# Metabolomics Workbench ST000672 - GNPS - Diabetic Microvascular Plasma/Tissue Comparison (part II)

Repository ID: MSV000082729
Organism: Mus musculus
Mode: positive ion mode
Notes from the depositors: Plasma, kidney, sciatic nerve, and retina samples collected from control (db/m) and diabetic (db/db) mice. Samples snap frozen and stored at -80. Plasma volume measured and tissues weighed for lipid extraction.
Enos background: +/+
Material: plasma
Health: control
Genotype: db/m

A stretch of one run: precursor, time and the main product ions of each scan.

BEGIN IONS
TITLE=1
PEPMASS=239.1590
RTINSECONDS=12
105.0298 57
127.0436 42
152.0622 28
154.0808 30
155.0403 33
163.0685 99
170.0740 41
180.9684 30
197.0855 100
197.1297 28
END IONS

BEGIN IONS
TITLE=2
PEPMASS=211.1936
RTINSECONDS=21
76.0372 6
88.1087 100
91.0511 18
149.0564 5
169.0899 6
193.0755 11
193.1286 5
194.0717 24
END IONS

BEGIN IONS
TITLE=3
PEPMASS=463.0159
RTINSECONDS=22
135.0029 11
217.0811 6
255.1342 21
299.0092 20
299.1237 100
381.1289 29
381.1822 5
463.0164 11
END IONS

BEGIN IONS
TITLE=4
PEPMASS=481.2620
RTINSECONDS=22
251.1283 2
255.1250 3
315.1004 2
317.0996 15
383.2054 3
399.0527 3
399.1447 3
399.1929 5
421.1594 2
481.2562 100
END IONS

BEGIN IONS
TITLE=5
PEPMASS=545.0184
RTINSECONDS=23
135.0033 19
217.0836 10
255.1309 12
299.0091 29
299.1224 100
381.0933 13
381.1278 39
381.1915 11
463.1297 85
545.0176 30
END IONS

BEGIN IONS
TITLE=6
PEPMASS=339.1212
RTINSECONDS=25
137.0564 3
209.0560 3
209.0763 10
219.0173 2
251.1301 2
265.0868 2
265.0975 2
265.1111 2
267.1285 2
339.1261 100
END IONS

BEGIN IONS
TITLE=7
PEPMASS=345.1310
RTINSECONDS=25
59.0639 5
104.9927 8
255.1111 4
262.9820 37
263.1282 10
271.0957 5
285.0898 4
328.0876 6
328.2055 4
345.1330 100
END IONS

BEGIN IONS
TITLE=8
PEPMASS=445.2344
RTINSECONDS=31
59.0633 9
255.0247 9
265.0878 12
325.1096 36
325.1514 10
343.1455 6
385.1345 9
385.1609 5
385.1816 8
445.2373 100
END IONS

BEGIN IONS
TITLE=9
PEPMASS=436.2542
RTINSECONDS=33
376.2596 100
377.2629 9
419.2364 5
436.2528 21
END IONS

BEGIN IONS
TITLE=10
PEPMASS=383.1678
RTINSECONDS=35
121.0655 8
123.0426 9
135.0772 4
137.0560 12
164.0808 8
179.0671 5
253.1057 8
323.1973 3
365.2043 5
383.1697 100
END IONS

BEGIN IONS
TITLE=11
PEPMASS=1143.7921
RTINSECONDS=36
376.2604 72
393.2861 100
751.5103 28
768.5385 72
1143.7817 22
END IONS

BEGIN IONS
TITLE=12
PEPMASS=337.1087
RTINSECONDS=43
91.0555 2
105.0305 2
119.0852 6
216.9491 3
277.2350 5
279.0971 2
279.1667 3
295.1931 2
319.1662 3
337.1060 100
END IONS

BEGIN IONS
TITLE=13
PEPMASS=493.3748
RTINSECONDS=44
102.1286 30
392.2583 2
493.3754 100
END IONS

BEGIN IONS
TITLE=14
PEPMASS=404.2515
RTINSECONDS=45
88.1157 6
121.1005 5
175.0164 14
231.0813 5
275.0717 5
331.1314 42
344.1873 7
376.2725 6
387.1943 100
387.2542 9
END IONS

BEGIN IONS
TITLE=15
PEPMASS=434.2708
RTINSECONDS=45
88.1137 58
97.0679 3
157.0864 5
399.2213 4
417.2400 5
434.2715 100
END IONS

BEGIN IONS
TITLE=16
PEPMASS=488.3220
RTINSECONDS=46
88.1149 23
100.1139 5
102.1301 8
359.2029 10
359.2245 4
427.9739 6
453.3112 5
471.2687 18
471.3357 18
488.3267 100
END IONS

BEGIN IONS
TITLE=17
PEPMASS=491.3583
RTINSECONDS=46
100.1128 5
224.1390 3
308.1989 20
374.2444 19
392.2552 68
491.3609 100
END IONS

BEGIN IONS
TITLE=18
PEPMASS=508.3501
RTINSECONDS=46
88.1137 24
116.1436 1
473.3715 1
491.2455 1
491.2779 1
508.3502 100
END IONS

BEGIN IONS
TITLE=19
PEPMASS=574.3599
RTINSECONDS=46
55.0597 2
88.1134 1
88.1213 2
100.1147 14
175.1561 1
221.1177 2
281.1593 5
556.1669 5
557.1743 4
574.3622 100
END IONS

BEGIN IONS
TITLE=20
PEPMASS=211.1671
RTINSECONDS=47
67.0559 16
69.0721 12
85.0354 10
88.1129 14
95.0894 27
105.0367 13
137.0984 26
165.0772 14
192.9910 27
211.1643 100
END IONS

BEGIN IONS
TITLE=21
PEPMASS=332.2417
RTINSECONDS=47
149.0598 43
190.9982 18
191.1738 41
207.0330 75
223.0648 100
281.0537 54
297.0847 26
315.1198 20
315.2205 31
315.2717 21
END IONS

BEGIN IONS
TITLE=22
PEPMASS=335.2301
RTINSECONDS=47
59.0643 29
88.1096 6
193.1283 4
210.0315 4
253.9819 12
256.9681 5
256.9968 4
305.1166 5
317.1972 4
335.2300 100
END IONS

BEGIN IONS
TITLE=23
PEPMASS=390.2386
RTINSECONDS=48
57.0724 4
88.1102 5
109.0690 3
204.1335 3
268.9806 4
271.9452 4
306.1796 23
373.2365 3
373.2928 11
390.2400 100
END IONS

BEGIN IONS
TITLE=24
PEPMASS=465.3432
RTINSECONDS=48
74.0991 5
88.1150 5
145.1008 2
305.2078 4
364.1739 2
374.2486 7
392.2489 19
392.2700 4
448.3128 2
465.3415 100
END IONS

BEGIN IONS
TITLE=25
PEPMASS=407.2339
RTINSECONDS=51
59.0628 30
88.1119 7
153.0872 5
259.0738 5
269.9818 5
333.1751 17
347.1653 14
351.1837 11
390.1043 6
407.2345 100
END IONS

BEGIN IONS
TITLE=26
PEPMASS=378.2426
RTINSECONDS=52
88.1144 17
102.1276 100
135.0735 10
157.0819 9
256.9648 43
257.9659 45
277.1554 11
279.0899 25
318.0232 11
361.1775 48
END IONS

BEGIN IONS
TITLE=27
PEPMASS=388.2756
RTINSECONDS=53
88.1128 23
129.0577 11
175.0160 28
259.1940 13
315.1367 51
353.2372 10
371.2047 100
371.2435 27
371.2940 17
371.3197 26
END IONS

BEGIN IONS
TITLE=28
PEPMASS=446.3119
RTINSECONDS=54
88.1152 14
123.0806 4
123.1183 7
329.1976 4
356.1541 9
363.2522 4
411.2862 10
428.3506 5
429.3138 6
446.3136 100
END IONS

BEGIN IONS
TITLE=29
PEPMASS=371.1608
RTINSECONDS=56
59.0627 13
175.0178 5
252.0735 4
259.0704 4
268.2677 10
284.2101 4
313.1241 18
315.1458 4
336.2440 7
371.1631 100
END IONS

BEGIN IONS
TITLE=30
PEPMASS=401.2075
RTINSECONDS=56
59.0630 99
88.1120 33
89.1166 8
138.0995 11
281.1927 16
296.9563 12
340.9734 18
341.0868 48
384.2138 9
401.2129 100
END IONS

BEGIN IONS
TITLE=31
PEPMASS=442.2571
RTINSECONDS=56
83.0918 7
88.1087 3
88.1162 12
100.1129 44
102.1268 3
102.1346 5
121.0977 5
137.0961 6
425.2933 18
442.2617 100
END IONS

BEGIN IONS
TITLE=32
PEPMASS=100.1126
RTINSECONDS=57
53.0425 8
55.0572 100
59.0677 5
83.0881 83
100.1140 99
END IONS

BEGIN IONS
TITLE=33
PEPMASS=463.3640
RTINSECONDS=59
59.0649 1
83.0877 1
88.1148 18
100.1114 2
119.0836 1
376.2520 2
403.1451 1
445.3435 1
463.3664 100
END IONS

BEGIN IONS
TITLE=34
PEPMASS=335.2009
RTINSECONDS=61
59.0633 22
59.0669 20
88.1096 6
91.0563 23
119.0853 100
149.0245 34
256.9554 31
273.2126 11
317.1852 55
317.2189 12
END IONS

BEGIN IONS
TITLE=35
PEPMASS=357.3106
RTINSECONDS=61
59.0617 100
88.1139 78
89.1185 59
123.1150 14
147.1105 11
238.0938 27
274.9394 14
321.2816 16
322.2800 93
357.3117 60
END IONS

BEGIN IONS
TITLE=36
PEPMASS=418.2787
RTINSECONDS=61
81.0701 10
88.1141 66
121.0992 23
169.1267 22
256.9676 9
298.1700 48
358.1886 21
358.2073 10
401.2618 36
418.2808 100
END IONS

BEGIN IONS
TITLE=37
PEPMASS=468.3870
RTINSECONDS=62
104.1076 20
124.9989 13
184.0737 100
283.1761 31
285.2387 9
415.3242 6
450.2840 10
450.3036 45
451.3580 17
468.3938 84
END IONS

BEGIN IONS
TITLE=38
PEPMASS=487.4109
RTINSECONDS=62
59.0677 21
88.1136 41
89.1147 4
102.1241 6
191.1085 6
384.1075 8
427.1830 6
470.2001 9
487.4038 100
END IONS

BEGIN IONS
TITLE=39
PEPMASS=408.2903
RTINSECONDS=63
88.1134 91
149.0252 20
285.9520 5
326.9626 23
328.9721 4
348.1754 4
349.0002 4
391.2319 5
391.2948 10
408.2914 100
END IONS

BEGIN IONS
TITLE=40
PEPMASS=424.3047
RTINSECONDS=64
88.1138 38
119.0855 34
221.1727 11
239.1481 60
250.1776 20
289.1483 18
361.2239 15
407.2159 37
407.2318 35
424.3030 100
END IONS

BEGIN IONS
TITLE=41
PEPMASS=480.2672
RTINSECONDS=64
88.1128 26
88.1236 5
102.1269 4
480.2706 100
END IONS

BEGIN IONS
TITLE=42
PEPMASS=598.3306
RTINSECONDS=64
88.1134 18
256.9708 1
477.1651 13
477.1892 9
511.2262 4
538.2335 6
553.2629 1
598.3249 100
END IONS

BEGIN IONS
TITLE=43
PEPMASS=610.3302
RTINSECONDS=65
100.1117 15
100.1242 4
184.0721 65
355.0698 5
355.0844 5
393.1502 25
467.2281 7
511.2168 100
END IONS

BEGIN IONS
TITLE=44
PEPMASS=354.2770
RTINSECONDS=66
88.1136 100
143.0860 4
337.1813 10
337.2740 6
354.2780 47
END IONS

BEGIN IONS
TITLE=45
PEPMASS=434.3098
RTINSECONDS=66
88.1138 8
100.1139 15
101.0593 6
102.1213 4
102.1310 17
254.1481 6
333.1865 9
417.2096 17
417.2529 5
434.3058 100
END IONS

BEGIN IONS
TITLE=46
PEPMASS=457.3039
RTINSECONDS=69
59.0631 18
88.1146 5
337.1696 4
337.1997 7
337.2153 6
397.1127 3
397.1591 5
397.2196 6
440.3501 5
457.3098 100
END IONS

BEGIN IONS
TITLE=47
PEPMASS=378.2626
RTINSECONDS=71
83.0875 17
100.1134 100
217.0481 9
256.9656 31
257.9713 45
279.0949 53
318.0013 11
333.1873 79
343.1731 17
343.1966 17
END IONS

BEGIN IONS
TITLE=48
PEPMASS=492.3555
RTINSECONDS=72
88.1132 22
303.1807 10
307.1141 5
363.1683 5
363.1790 5
405.2541 13
419.2337 8
419.2484 4
475.2977 7
492.3556 100
END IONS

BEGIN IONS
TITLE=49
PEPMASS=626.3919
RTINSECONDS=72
184.0730 15
550.3289 6
568.3405 100
626.3924 11
END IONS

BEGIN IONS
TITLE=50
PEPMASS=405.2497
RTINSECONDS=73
57.0724 4
207.1344 3
237.1376 4
259.1413 3
291.1948 19
303.1828 46
321.1902 4
374.0637 2
375.2518 46
405.2500 100
END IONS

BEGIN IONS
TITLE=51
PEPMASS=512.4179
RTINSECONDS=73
89.0598 5
104.1052 4
133.0872 9
184.0747 17
327.2030 29
327.3035 6
477.3915 11
495.2308 8
495.3038 8
512.4152 100
END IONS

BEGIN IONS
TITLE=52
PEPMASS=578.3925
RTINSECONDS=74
184.0738 19
502.3312 6
520.3408 100
578.3951 13
END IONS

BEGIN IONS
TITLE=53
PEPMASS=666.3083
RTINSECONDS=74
104.1097 3
367.1948 11
367.2188 2
487.1728 3
503.1914 7
547.2149 3
550.2640 11
606.2846 34
649.2296 8
666.3108 100
END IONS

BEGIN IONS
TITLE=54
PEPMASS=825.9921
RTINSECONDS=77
483.2479 31
520.3461 15
531.2456 19
542.3240 100
543.3227 11
566.3278 21
567.3188 10
568.3426 20
590.3219 53
825.9814 54
END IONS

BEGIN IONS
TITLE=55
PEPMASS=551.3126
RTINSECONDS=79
104.1087 8
319.1949 4
343.1964 4
455.1825 5
492.2545 4
492.2865 7
502.3275 12
521.7802 6
526.3251 4
551.3149 100
END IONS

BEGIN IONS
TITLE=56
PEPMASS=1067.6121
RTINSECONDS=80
483.2480 9
542.3190 87
566.3231 13
1067.6110 100
END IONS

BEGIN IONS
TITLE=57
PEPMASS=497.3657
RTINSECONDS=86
124.9998 6
184.0740 100
185.0759 30
479.3341 12
END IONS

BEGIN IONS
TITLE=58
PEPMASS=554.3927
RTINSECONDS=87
184.0735 40
478.3304 5
496.3407 100
554.3951 16
END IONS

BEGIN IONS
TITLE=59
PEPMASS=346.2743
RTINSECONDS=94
98.9855 22
131.0844 4
174.9915 13
176.9892 11
251.0064 6
252.9968 11
311.2548 3
329.0037 34
329.0919 4
346.2778 100
END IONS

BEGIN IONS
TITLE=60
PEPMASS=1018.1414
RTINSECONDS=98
104.1077 1
184.0732 2
478.3355 1
496.3427 7
497.3416 1
510.3579 1
518.3267 1
522.3542 4
955.5002 2
1018.1316 100
END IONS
